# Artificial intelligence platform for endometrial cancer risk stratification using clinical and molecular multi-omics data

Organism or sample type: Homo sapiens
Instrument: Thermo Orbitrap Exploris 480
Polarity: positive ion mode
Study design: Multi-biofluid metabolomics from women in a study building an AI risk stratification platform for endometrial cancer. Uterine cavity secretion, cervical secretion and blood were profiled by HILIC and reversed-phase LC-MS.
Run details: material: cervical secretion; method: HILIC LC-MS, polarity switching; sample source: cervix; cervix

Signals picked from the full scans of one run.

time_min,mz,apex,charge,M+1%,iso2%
4.38,1050.991,7.4e5,-,-,-
4.38,637.808,7.0e5,-,-,-
4.38,1051.325,6.8e5,-,-,-
4.38,344.058,5.6e5,-,-,-
4.38,638.008,5.4e5,-,-,-
4.38,1035.981,5.4e5,3,142,-
4.38,629.203,5.2e5,-,-,-
4.38,332.243,4.4e5,-,-,-
4.38,638.209,3.6e5,-,-,-
4.38,729.125,3.6e5,-,-,-
4.38,144.138,3.3e5,-,-,-
4.38,383.194,3.2e5,-,-,-
4.38,771.491,2.8e5,-,-,-
4.38,572.865,2.6e5,-,-,-
4.39,583.324,1.1e6,1,30,-
4.39,792.500,7.3e5,1,48,-
4.39,655.619,6.3e5,-,-,-
4.39,1066.000,5.8e5,-,-,-
4.39,629.003,5.2e5,-,-,-
4.39,743.132,5.1e5,3,107,-
4.39,652.418,4.9e5,1,47,-
4.39,628.802,4.9e5,-,-,-
4.39,603.293,4.3e5,-,-,-
4.39,102.091,4.2e5,-,-,-
4.39,637.607,4.1e5,-,-,-
4.39,549.362,4.1e5,-,-,-
4.39,647.014,4.0e5,-,-,-
4.39,1051.660,3.9e5,-,-,-
4.39,645.167,2.8e5,-,-,-
4.39,782.977,2.8e5,2,67,-
4.39,656.020,2.6e5,-,-,-
4.39,645.298,2.5e5,-,-,-
4.39,750.109,2.4e5,-,-,-
4.40,74.097,1.7e6,-,-,-
4.40,341.305,9.5e5,1,24,-
4.40,646.613,5.9e5,-,-,-
4.40,757.805,4.7e5,3,110,-
4.40,624.386,2.6e5,-,-,-
4.40,229.155,2.3e5,-,-,-
4.42,815.015,1.1e6,-,-,-
4.42,792.751,1.0e6,2,52,-
4.42,803.507,7.2e5,2,126,-
4.42,814.513,6.4e5,1,66,-
4.42,623.316,4.5e5,-,-,-
4.42,1065.333,4.5e5,3,159,-
4.42,1066.335,3.5e5,-,-,-
4.42,584.122,2.5e5,-,-,-
4.42,573.115,2.4e5,-,-,-
4.42,831.003,2.4e5,-,-,-
4.43,304.212,3.4e6,1,16,-
4.43,814.764,1.2e6,2,62,-
4.43,803.757,1.1e6,2,66,-
4.43,638.404,9.7e5,-,-,-
4.43,825.520,7.0e5,2,126,-
4.43,139.075,6.3e5,-,-,-
4.43,128.107,6.2e5,-,-,-
4.43,1050.658,5.7e5,-,-,-
4.43,772.483,5.7e5,3,110,-
4.43,664.424,5.5e5,-,-,-
4.43,646.814,5.5e5,-,-,-
4.43,664.023,5.0e5,-,-,-
4.43,212.068,3.8e5,-,-,-
4.43,758.477,3.7e5,-,-,-
4.43,655.217,3.4e5,-,-,-
4.43,819.996,3.4e5,-,-,-
4.43,1080.008,3.4e5,3,206,-
4.43,808.989,3.0e5,-,-,-
4.43,594.878,2.9e5,2,79,-
4.43,583.871,2.5e5,2,57,-
4.43,798.234,2.4e5,-,-,-
4.43,1087.317,2.3e5,3,103,-
4.44,156.102,1.3e6,-,-,-
4.44,85.028,1.1e6,-,-,-
4.44,825.770,9.7e5,2,55,-
4.44,655.418,8.1e5,-,-,-
4.44,187.096,5.7e5,-,-,-
4.44,673.229,5.6e5,-,-,-
4.44,218.076,5.1e5,-,-,-
4.44,801.834,3.7e5,1,49,-
4.44,655.820,3.5e5,-,-,-
4.44,1094.685,3.5e5,3,133,-
4.44,111.080,3.2e5,-,-,-
4.44,681.633,3.1e5,-,-,-
4.44,1124.368,3.0e5,-,-,-
4.44,842.010,2.9e5,-,-,-
4.44,265.191,2.6e5,-,-,-
4.44,110.096,2.5e5,-,-,-
4.44,234.050,2.2e5,-,-,-
4.44,174.112,2.2e5,-,-,-
4.45,673.430,4.4e5,-,-,-
4.45,836.527,4.4e5,2,156,-
4.45,646.412,3.6e5,-,-,-
4.45,804.510,3.3e5,-,-,-
4.45,664.625,3.1e5,-,-,-
4.45,595.129,2.7e5,-,-,-
4.46,199.181,7.1e5,-,-,-
4.46,673.029,6.5e5,-,-,-
4.46,664.224,5.9e5,-,-,-
4.46,787.159,4.8e5,3,117,-
4.46,639.406,3.8e5,-,-,-
4.46,132.102,3.6e5,-,-,-
4.46,268.152,3.5e5,-,-,-
4.46,1109.359,2.3e5,3,172,-
4.46,647.215,2.2e5,-,-,-
4.47,848.034,7.8e5,-,-,-
4.47,71.060,5.7e5,-,-,-
4.47,802.168,5.4e5,3,79,-
4.47,682.034,4.9e5,-,-,-
4.47,690.639,4.4e5,-,-,-
4.47,104.992,4.3e5,-,-,-
4.47,1124.703,4.2e5,-,-,-
4.47,847.534,3.9e5,1,64,-
4.47,1124.032,3.8e5,1,46,-
4.47,699.242,3.5e5,-,-,-
4.47,672.828,3.4e5,-,-,-
4.47,682.235,3.0e5,-,-,-
4.47,605.884,2.8e5,2,92,-
4.47,555.293,2.5e5,-,-,-
4.47,842.260,2.5e5,-,-,-
4.47,233.150,2.4e5,-,-,-
4.47,864.273,2.2e5,-,-,-
4.48,610.371,1.4e6,1,29,-
4.48,836.777,8.5e5,2,59,-
4.48,847.784,7.9e5,2,74,-
4.48,816.509,6.3e5,1,35,-
4.48,240.121,6.1e5,-,-,-
4.48,596.356,4.3e5,1,48,-
4.48,858.540,4.3e5,2,153,-
4.48,617.142,3.2e5,2,43,-
4.48,690.438,2.8e5,-,-,-
4.48,616.890,2.5e5,2,104,-
4.48,606.135,2.4e5,-,-,-
4.49,858.790,7.3e5,2,62,-
4.49,869.797,6.0e5,2,71,-
4.49,681.834,5.3e5,-,-,-
4.49,816.844,4.5e5,3,84,-
4.49,699.645,4.4e5,-,-,-
4.49,194.104,3.4e5,-,-,-
4.49,296.259,2.8e5,-,-,-
4.49,691.040,2.8e5,-,-,-
4.50,870.048,5.2e5,-,-,-
4.50,628.148,3.6e5,-,-,-
4.50,845.861,2.9e5,-,-,-
4.50,699.845,2.7e5,-,-,-
4.50,627.898,2.5e5,2,102,-
4.50,870.550,2.4e5,-,-,-
4.50,717.456,2.3e5,-,-,-
4.50,691.240,2.3e5,-,-,-
4.50,632.354,2.3e5,-,-,-
4.51,708.449,4.8e5,-,-,-
4.51,690.840,4.6e5,-,-,-
4.51,831.185,3.9e5,3,113,-
4.51,412.285,2.4e5,-,-,-
4.51,638.904,2.3e5,-,-,-
4.53,302.196,4.5e5,-,-,-
4.53,708.249,4.3e5,-,-,-
4.53,152.071,3.4e5,-,-,-
4.53,892.311,3.4e5,-,-,-
4.53,650.161,3.1e5,2,50,-
4.53,708.651,2.7e5,-,-,-
4.53,134.032,2.4e5,-,-,-
4.54,129.102,6.4e5,-,-,-
4.54,892.061,5.0e5,-,-,-
4.54,180.102,4.2e5,-,-,-
4.54,846.195,4.0e5,-,-,-
4.54,869.546,3.8e5,-,-,-
4.54,726.061,3.4e5,-,-,-
4.54,639.155,3.2e5,-,-,-
4.54,846.529,2.8e5,-,-,-
4.54,326.146,2.6e5,-,-,-
4.54,725.660,2.3e5,-,-,-
4.55,880.804,5.6e5,2,65,-
4.55,860.870,4.1e5,-,-,-
4.55,725.860,3.8e5,-,-,-
4.55,902.566,3.3e5,-,-,-
4.55,880.553,3.3e5,2,171,-
4.55,649.911,3.0e5,2,81,-
4.55,891.560,2.5e5,1,89,-
4.55,98.071,2.4e5,-,-,-
4.56,661.168,3.9e5,-,-,-
4.56,246.109,3.5e5,-,-,-
4.56,101.107,3.4e5,-,-,-
4.56,735.067,3.0e5,-,-,-
4.56,861.205,2.9e5,-,-,-
4.56,593.381,2.7e5,-,-,-
4.56,708.049,2.6e5,-,-,-
4.56,600.718,2.4e5,-,-,-
4.56,615.227,2.2e5,-,-,-
4.57,244.080,1.2e6,-,-,-
4.57,717.055,3.8e5,-,-,-
4.57,914.074,3.8e5,2,63,-
4.57,319.063,3.2e5,-,-,-
4.57,660.917,2.8e5,2,91,-
4.58,891.811,6.0e5,-,-,-
4.58,734.866,3.9e5,-,-,-
4.58,875.212,3.5e5,3,109,-
4.58,535.347,3.2e5,-,-,-
4.58,110.071,3.1e5,-,-,-
4.58,608.056,2.5e5,3,74,-
4.59,244.155,2.3e6,1,13,-
